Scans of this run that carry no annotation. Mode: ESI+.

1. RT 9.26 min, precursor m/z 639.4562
- m/z 639.4578, h 94
- m/z 637.4454, h 52
- m/z 637.4302, h 59
- m/z 620.8768, h 52
- m/z 607.9219, h 67
- m/z 602.1304, h 59
- m/z 369.2650, h 52
- m/z 363.9261, h 53
- m/z 226.9483, h 100
- m/z 158.9607, h 49

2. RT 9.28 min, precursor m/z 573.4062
- m/z 573.4102, h 100
- m/z 571.7058, h 51
- m/z 571.4073, h 28
- m/z 570.3758, h 26
- m/z 540.3518, h 35
- m/z 318.1752, h 27
- m/z 317.2010, h 27
- m/z 317.1720, h 26
- m/z 262.9942, h 34
- m/z 261.0258, h 26

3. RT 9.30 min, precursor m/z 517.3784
- m/z 517.3857, h 100
- m/z 515.4858, h 14
- m/z 515.3516, h 22
- m/z 401.7000, h 13
- m/z 381.3102, h 11
- m/z 273.9705, h 10
- m/z 235.1251, h 14
- m/z 234.1129, h 12
- m/z 233.1137, h 31
- m/z 212.8946, h 12

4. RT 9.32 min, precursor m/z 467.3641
- m/z 467.3667, h 100
- m/z 465.3597, h 14
- m/z 464.2441, h 12
- m/z 447.3711, h 9
- m/z 429.3736, h 11
- m/z 395.0775, h 9
- m/z 387.1972, h 10
- m/z 197.1520, h 9
- m/z 156.9870, h 9
- m/z 130.0768, h 9

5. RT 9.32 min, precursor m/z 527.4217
- m/z 527.4241, h 100
- m/z 525.4312, h 18
- m/z 525.3918, h 17
- m/z 524.8627, h 12
- m/z 491.9222, h 9
- m/z 388.8321, h 16
- m/z 351.0419, h 11
- m/z 226.9463, h 17
- m/z 184.8986, h 9
- m/z 90.9776, h 9

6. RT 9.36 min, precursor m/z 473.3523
- m/z 473.3518, h 100
- m/z 471.3905, h 37
- m/z 471.3199, h 42
- m/z 470.4031, h 39
- m/z 429.3553, h 38
- m/z 289.1694, h 58
- m/z 221.1428, h 48
- m/z 200.9464, h 39
- m/z 190.9646, h 53
- m/z 190.1651, h 48

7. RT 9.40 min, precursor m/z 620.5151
- m/z 620.5186, h 100
- m/z 618.4276, h 82
- m/z 617.4370, h 51
- m/z 608.4202, h 49
- m/z 588.2991, h 59
- m/z 329.1950, h 52
- m/z 314.2310, h 48
- m/z 262.2206, h 60
- m/z 226.9519, h 57
- m/z 135.0012, h 51

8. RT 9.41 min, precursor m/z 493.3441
- m/z 491.3680, h 100
- m/z 491.3013, h 32
- m/z 490.3753, h 34
- m/z 490.3048, h 36
- m/z 489.7188, h 32
- m/z 482.6577, h 45
- m/z 459.4666, h 30
- m/z 458.6692, h 35
- m/z 327.2466, h 40
- m/z 320.0215, h 30

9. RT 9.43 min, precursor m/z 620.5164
- m/z 620.5202, h 53
- m/z 618.4318, h 100
- m/z 618.0441, h 41
- m/z 617.4312, h 34
- m/z 596.0466, h 31
- m/z 576.0312, h 32
- m/z 410.7861, h 33
- m/z 363.2131, h 30
- m/z 327.0453, h 33
- m/z 226.9589, h 41

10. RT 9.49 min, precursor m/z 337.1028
- m/z 337.1062, h 100
- m/z 335.1803, h 10
- m/z 334.9943, h 5
- m/z 268.2657, h 7
- m/z 252.8021, h 5
- m/z 219.7920, h 5
- m/z 179.1049, h 9
- m/z 136.0508, h 6
- m/z 111.1179, h 17

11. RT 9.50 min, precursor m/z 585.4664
- m/z 585.4741, h 100
- m/z 583.4890, h 19
- m/z 583.4222, h 16
- m/z 583.3849, h 15
- m/z 565.8473, h 18
- m/z 561.7028, h 32
- m/z 510.7882, h 15
- m/z 447.9115, h 15
- m/z 362.7589, h 17
- m/z 226.9535, h 15

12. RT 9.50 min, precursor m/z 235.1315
- m/z 235.1324, h 100
- m/z 233.1340, h 17
- m/z 221.9306, h 16
- m/z 87.9826, h 22

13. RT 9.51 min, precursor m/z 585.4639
- m/z 585.4695, h 100
- m/z 583.4816, h 13
- m/z 583.4675, h 15
- m/z 583.4497, h 27
- m/z 582.5430, h 13
- m/z 384.3792, h 13
- m/z 383.2639, h 14
- m/z 230.9083, h 16
- m/z 226.9483, h 13
- m/z 185.1316, h 14

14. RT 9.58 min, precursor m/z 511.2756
- m/z 509.6602, h 14
- m/z 470.3390, h 16
- m/z 294.9515, h 14
- m/z 294.0362, h 17
- m/z 242.9288, h 14
- m/z 175.0344, h 15
- m/z 160.9525, h 15
- m/z 142.9388, h 100
- m/z 135.0059, h 17
- m/z 74.9373, h 18

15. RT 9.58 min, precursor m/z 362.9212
- m/z 361.1650, h 19
- m/z 336.9244, h 19
- m/z 289.7483, h 19
- m/z 246.1474, h 19
- m/z 243.1029, h 20
- m/z 227.9530, h 22
- m/z 226.9500, h 99
- m/z 205.1294, h 20
- m/z 178.9160, h 20
- m/z 158.9631, h 100

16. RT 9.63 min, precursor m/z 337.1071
- m/z 337.1064, h 100
- m/z 335.1761, h 15
- m/z 333.8438, h 12
- m/z 331.7162, h 10
- m/z 321.3205, h 24
- m/z 293.1489, h 8
- m/z 263.0265, h 9
- m/z 240.1140, h 16
- m/z 135.0010, h 6
- m/z 93.0972, h 6

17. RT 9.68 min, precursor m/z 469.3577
- m/z 469.3594, h 100
- m/z 467.3705, h 24
- m/z 467.3116, h 23
- m/z 431.3036, h 32
- m/z 369.2052, h 29
- m/z 332.0212, h 23
- m/z 322.9021, h 19
- m/z 265.9530, h 28
- m/z 260.7305, h 35
- m/z 259.0396, h 18

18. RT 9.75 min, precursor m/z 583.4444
- m/z 583.4505, h 100
- m/z 581.9003, h 28
- m/z 581.3436, h 21
- m/z 581.0591, h 33
- m/z 580.9126, h 24
- m/z 580.7151, h 26
- m/z 430.9191, h 20
- m/z 310.9160, h 23
- m/z 242.9103, h 23
- m/z 147.0188, h 18

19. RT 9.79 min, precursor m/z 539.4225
- m/z 539.4273, h 100
- m/z 537.4526, h 9
- m/z 537.2894, h 10
- m/z 532.6124, h 10
- m/z 516.6842, h 9
- m/z 505.3285, h 9
- m/z 336.9406, h 8
- m/z 283.2798, h 7
- m/z 268.9735, h 9
- m/z 267.1585, h 8

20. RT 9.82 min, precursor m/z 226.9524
- m/z 226.9510, h 13
- m/z 223.1264, h 13
- m/z 210.1071, h 16
- m/z 163.9656, h 17
- m/z 158.9656, h 100
- m/z 157.1841, h 13
- m/z 143.9648, h 13
- m/z 114.1019, h 14
- m/z 102.1383, h 19
- m/z 90.9746, h 13

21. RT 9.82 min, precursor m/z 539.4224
- m/z 539.4255, h 100
- m/z 470.3492, h 12
- m/z 469.3871, h 13
- m/z 406.9424, h 13
- m/z 362.9284, h 11
- m/z 319.0571, h 14
- m/z 315.9539, h 13
- m/z 283.1818, h 11
- m/z 250.2572, h 12
- m/z 157.0569, h 11

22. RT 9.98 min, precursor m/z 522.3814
- m/z 499.2740, h 85
- m/z 489.7495, h 100
- m/z 386.8880, h 75
- m/z 252.8521, h 96
- m/z 249.9142, h 75
- m/z 210.0812, h 73
- m/z 182.0867, h 80
- m/z 158.9558, h 82
- m/z 155.1546, h 93
- m/z 117.0934, h 96

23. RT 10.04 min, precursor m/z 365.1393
- m/z 365.1367, h 100
- m/z 363.2398, h 9
- m/z 363.2019, h 18
- m/z 361.7468, h 6
- m/z 341.2299, h 5
- m/z 337.8814, h 10
- m/z 257.2546, h 10
- m/z 216.8655, h 10
- m/z 195.1480, h 9
- m/z 158.9660, h 12

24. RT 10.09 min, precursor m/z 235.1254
- m/z 91.8798, h 100

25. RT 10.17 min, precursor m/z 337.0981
- m/z 337.1031, h 100
- m/z 319.8792, h 39
- m/z 182.5544, h 9
- m/z 127.1203, h 42
- m/z 112.3632, h 5
- m/z 110.1756, h 30
- m/z 83.6627, h 41

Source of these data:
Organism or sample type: Homo sapiens
MS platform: maXis
Study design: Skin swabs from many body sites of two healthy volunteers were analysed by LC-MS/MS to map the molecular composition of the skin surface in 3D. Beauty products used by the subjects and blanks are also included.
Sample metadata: extract: ethanol-water (1:1); material: skin swab; method: electrospray ionization (positive), C18 reverse phase, maXis Impact; clinical group: healthy
Dataset: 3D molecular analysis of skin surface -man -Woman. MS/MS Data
